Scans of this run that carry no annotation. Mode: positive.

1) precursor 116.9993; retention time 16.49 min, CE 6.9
# intense, >30%
116.9992
# faint, <10%
116.0667 / 117.0781 / 117.0478

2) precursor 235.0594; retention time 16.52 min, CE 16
# intense, >30%
235.0579
# faint, <10%
129.0381 / 133.0832 / 209.0614 / 104.0193 / 160.0942 / 159.0476 / 217.0425 / 191.0804 / 132.0078 / 107.9806

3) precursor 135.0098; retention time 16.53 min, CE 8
# intense, >30%
135.0099 / 104.9983
# moderate, 10-30%
116.9976
# faint, <10%
107.0131 / 119.0121 / 103.0160 / 120.0301

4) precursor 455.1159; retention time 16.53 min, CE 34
# intense, >30%
235.0578 / 261.0525 / 455.1187
# moderate, 10-30%
202.0858 / 438.1073 / 238.1094 / 419.0934 / 114.0867 / 252.9423 / 225.1669 / 217.0474 / 280.1159 / 171.1549 / 169.0605

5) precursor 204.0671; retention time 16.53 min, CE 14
# intense, >30%
159.0448 / 103.0198 / 204.0711 / 131.0142
# moderate, 10-30%
147.0463 / 141.0366
# faint, <10%
176.0721 / 130.0304 / 158.0646 / 113.0056 / 102.9806 / 135.1350 / 160.0448 / 149.0251

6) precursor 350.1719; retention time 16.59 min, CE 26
# intense, >30%
350.1712 / 265.1201 / 279.1353
# moderate, 10-30%
135.0091 / 121.0290 / 202.0869 / 141.0999
# faint, <10%
266.1036 / 100.0745 / 215.0019 / 238.9434 / 170.1280 / 149.0192 / 316.1616

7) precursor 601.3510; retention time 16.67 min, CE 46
# intense, >30%
601.3486 / 123.1131 / 374.2274 / 113.1047 / 135.0096 / 280.2598 / 129.0527 / 337.1753 / 109.1018 / 236.9367 / 163.1094 / 119.0810 / 215.1223 / 155.0800

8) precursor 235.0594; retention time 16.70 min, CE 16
# intense, >30%
235.0596
# moderate, 10-30%
209.0665
# faint, <10%
124.0805 / 141.0609 / 217.0429 / 217.1908 / 175.1184 / 199.0331

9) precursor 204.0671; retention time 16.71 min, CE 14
# intense, >30%
103.0193 / 159.0452 / 204.0677 / 131.0141
# moderate, 10-30%
148.0404 / 141.0355 / 130.0309
# faint, <10%
160.0424 / 101.0041 / 126.1060 / 116.9991 / 113.0040 / 102.0887 / 176.0706

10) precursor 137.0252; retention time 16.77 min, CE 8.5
# intense, >30%
137.0253
# moderate, 10-30%
119.0140
# faint, <10%
120.9917 / 121.0376 / 108.0168 / 120.0089

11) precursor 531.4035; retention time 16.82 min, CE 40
# intense, >30%
104.9986
# faint, <10%
115.0189 / 135.0068 / 311.2935 / 106.9951 / 123.0776 / 119.0843 / 132.0983 / 529.1064 / 182.9572 / 165.9820 / 110.1044 / 293.0185 / 316.1975

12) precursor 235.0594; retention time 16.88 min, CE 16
# intense, >30%
235.0581
# faint, <10%
217.0465 / 159.0395 / 116.9990 / 186.1831 / 160.0460

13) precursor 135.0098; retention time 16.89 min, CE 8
# intense, >30%
135.0094
# moderate, 10-30%
107.0132 / 104.9989
# faint, <10%
119.0162

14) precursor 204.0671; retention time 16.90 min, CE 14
# intense, >30%
159.0447 / 103.0197 / 204.0668
# moderate, 10-30%
131.0154 / 141.0358 / 148.0412 / 104.0198
# faint, <10%
147.0435 / 107.0136 / 160.0423 / 117.0325 / 105.0352 / 130.0314 / 162.0193

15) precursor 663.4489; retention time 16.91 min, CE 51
# intense, >30%
439.1986 / 136.0604 / 383.1365 / 495.2613 / 327.0753
# faint, <10%
251.0441 / 266.1034 / 363.1673 / 307.1057 / 137.0640 / 137.1307 / 186.0291 / 147.1138 / 661.4359

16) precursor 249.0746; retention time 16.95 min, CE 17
# intense, >30%
223.9731 / 249.0757
# moderate, 10-30%
196.9620 / 145.0598
# faint, <10%
116.9985 / 118.0645 / 153.1268 / 106.0821 / 231.0327 / 177.0686 / 160.0372 / 202.1396 / 175.0317 / 242.1320

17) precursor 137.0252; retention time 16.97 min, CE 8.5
# intense, >30%
137.0244 / 119.0144
# faint, <10%
110.0350 / 110.0716 / 119.0349 / 121.0415

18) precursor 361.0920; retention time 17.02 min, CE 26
# intense, >30%
220.9716 / 206.9940 / 182.9562 / 276.9977 / 219.9758 / 246.9889 / 263.0198 / 277.9987 / 159.0445
# moderate, 10-30%
275.9997 / 166.9618 / 245.9879 / 218.9910 / 245.0053

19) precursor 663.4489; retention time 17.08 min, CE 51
# intense, >30%
439.1995 / 383.1383 / 495.2607 / 327.0757 / 136.0603
# moderate, 10-30%
251.0466
# faint, <10%
121.0262 / 551.3152 / 300.6938 / 155.0757 / 125.0708 / 211.1108 / 147.1133 / 111.0898

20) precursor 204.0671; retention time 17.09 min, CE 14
# intense, >30%
159.0451 / 103.0202 / 204.0677 / 131.0146
# moderate, 10-30%
141.0361 / 101.0007
# faint, <10%
186.0569 / 176.0696 / 160.0876 / 113.0032 / 142.0387 / 129.0353 / 132.0171 / 147.0489

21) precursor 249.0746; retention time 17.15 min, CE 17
# intense, >30%
223.9742 / 249.0738
# moderate, 10-30%
196.9641 / 233.0915 / 210.0399 / 113.0326
# faint, <10%
159.0474 / 161.0433 / 132.0927 / 232.0715 / 166.9622 / 120.0435 / 213.0482 / 167.1415

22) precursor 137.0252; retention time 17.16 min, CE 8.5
# intense, >30%
137.0244 / 119.0147
# faint, <10%
121.0084 / 121.0838 / 106.9960 / 121.0300 / 121.9782 / 105.9994

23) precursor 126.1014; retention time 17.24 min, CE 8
# intense, >30%
126.1013
# faint, <10%
126.0518 / 125.9646

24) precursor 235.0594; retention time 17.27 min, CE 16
# intense, >30%
235.0584
# faint, <10%
132.0156 / 219.1723 / 217.0471

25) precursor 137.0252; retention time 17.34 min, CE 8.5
# intense, >30%
137.0247
# moderate, 10-30%
119.0123
# faint, <10%
109.0109 / 120.0525 / 120.9916 / 119.0337 / 108.0168 / 121.0376 / 121.0108 / 106.0028 / 121.0606

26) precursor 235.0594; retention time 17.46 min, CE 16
# intense, >30%
235.0580
# faint, <10%
135.0059 / 217.0522 / 218.0488 / 220.1698 / 102.0919

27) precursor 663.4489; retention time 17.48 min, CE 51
# intense, >30%
439.1989 / 495.2616 / 383.1387 / 327.0771
# moderate, 10-30%
136.0598
# faint, <10%
147.1141 / 307.1035 / 102.0814 / 380.2615 / 424.1705 / 209.0722 / 255.1772 / 109.0982 / 251.0438

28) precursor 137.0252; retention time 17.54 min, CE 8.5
# intense, >30%
137.0248
# moderate, 10-30%
119.0129
# faint, <10%
120.0132 / 107.0740 / 110.0314 / 105.9966

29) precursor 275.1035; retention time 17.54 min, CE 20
# intense, >30%
159.0454 / 204.0661 / 257.0914 / 275.1024 / 229.1001 / 103.0195
# moderate, 10-30%
131.0135 / 256.2588 / 106.0840 / 102.0897 / 160.0418 / 257.2628 / 176.0700 / 128.0674

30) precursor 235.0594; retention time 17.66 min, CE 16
# intense, >30%
235.0576
# moderate, 10-30%
138.9469 / 114.0776 / 159.0474 / 102.0884
# faint, <10%
217.0471 / 161.0437 / 122.0574 / 118.0030 / 186.1863 / 177.1196 / 123.0850

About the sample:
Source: Homo sapiens
MS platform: Agilent 6550 QTOF
Method: HILIC positive mode
Clinical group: unexplained infertility
Material: follicular fluid
This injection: fertility status: UI; sample source: Follicular fluid
Project: Dysregulated Follicular Fluid Metabolism in Women with Unexplained Infertility
Repository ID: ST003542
